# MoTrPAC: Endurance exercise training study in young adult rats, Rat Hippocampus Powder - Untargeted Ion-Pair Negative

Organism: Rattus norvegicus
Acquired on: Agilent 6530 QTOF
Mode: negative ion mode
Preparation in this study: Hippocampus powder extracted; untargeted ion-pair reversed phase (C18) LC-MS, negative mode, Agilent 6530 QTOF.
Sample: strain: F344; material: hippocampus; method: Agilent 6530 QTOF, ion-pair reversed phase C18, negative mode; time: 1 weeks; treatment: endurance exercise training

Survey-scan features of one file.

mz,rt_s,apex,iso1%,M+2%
130.944,676,8.8e3,-,-
1124.086,676,6.4e3,44,29
1071.174,677,5.5e4,40,20
1093.156,677,2.6e4,43,20
1115.138,677,1.3e4,42,23
1137.119,677,8.2e3,42,20
1159.101,677,5.1e3,46,29
326.193,678,3.0e4,-,-
124.984,679,2.1e4,-,-
766.106,682,2.9e5,26,9
788.087,682,7.3e4,26,12
873.064,682,1.9e4,31,11
810.069,683,2.1e4,33,10
895.046,683,1.9e4,31,14
1065.000,683,9.0e3,33,16
1149.978,684,5.6e3,34,29
808.118,689,4.5e4,30,14
830.099,689,1.5e4,34,13
212.980,701,5.7e3,-,-
402.298,714,1.1e4,21,6
399.323,714,9.8e3,31,7
463.013,736,5.4e3,22,-
980.017,785,1.3e5,24,4
955.972,785,9.4e3,-,-
982.991,786,8.3e4,22,5
356.172,790,5.1e3,21,-
558.328,807,5.9e3,39,-
473.218,808,2.6e4,27,-
59.015,808,7.1e3,-,-
448.174,818,8.1e3,-,-
537.344,823,6.4e3,37,-
542.334,826,3.3e5,31,7
539.359,826,2.8e5,34,8
61.989,826,1.3e5,-,-
1019.702,826,1.6e4,57,25
515.314,826,6.3e3,26,30
621.361,826,5.6e3,50,-
146.965,827,1.2e4,-,-
470.261,851,1.4e4,-,-
911.763,851,5.0e3,-,-
654.405,855,6.4e3,-,-
265.141,862,6.3e4,15,7
529.339,862,3.1e4,25,9
350.117,862,9.5e3,-,-
435.092,862,5.3e3,-,-
690.019,862,5.1e3,-,-
561.343,865,1.4e4,-,-
297.146,866,4.5e4,20,6
382.121,866,7.5e3,-,-
552.070,866,5.8e3,-,-
467.096,866,5.6e3,17,-
722.025,867,5.1e3,-,-
980.997,869,6.3e3,32,-
389.300,871,5.2e3,-,-
982.968,872,2.0e4,23,-
309.167,874,6.8e3,18,-
481.296,875,6.9e3,-,-
279.157,876,1.6e4,-,-
543.354,876,9.4e3,28,-
808.580,876,6.8e3,-,-
651.062,876,6.6e3,31,-
566.093,876,6.5e3,-,-
481.286,876,5.2e3,-,-
736.040,876,5.2e3,26,-
313.163,878,8.2e3,-,-
619.286,879,2.7e5,28,6
982.986,879,2.0e4,-,-
361.185,879,8.5e3,27,-
575.373,880,3.8e4,39,11
980.011,880,2.1e4,-,-
396.145,880,2.0e4,-,-
701.289,880,1.4e4,-,-
643.287,880,1.3e4,38,-
705.267,880,9.9e3,-,-
313.168,880,7.9e3,-,-
393.170,880,7.3e3,-,-
353.199,880,5.5e3,-,-
645.323,880,5.1e3,-,-
568.266,881,8.4e4,-,-
421.226,881,1.6e4,20,-
301.166,881,7.8e3,-,-
654.247,881,5.7e3,-,-
555.272,882,2.3e4,32,-
704.264,884,2.8e4,-,-
531.270,884,1.6e4,31,-
789.241,884,1.1e4,38,15
874.217,884,7.6e3,42,16
702.292,884,5.0e3,-,-
507.270,885,5.1e3,33,-
500.242,891,6.6e4,27,5
326.167,891,3.5e4,-,-
979.944,891,2.1e4,-,-
585.213,891,1.5e4,28,7
582.240,891,8.0e3,36,-
808.538,891,6.6e3,-,-
684.299,891,5.1e3,-,-
607.239,891,5.1e3,19,-
653.251,891,5.1e3,-,-
605.276,892,6.4e4,38,10
602.302,892,5.6e4,37,-
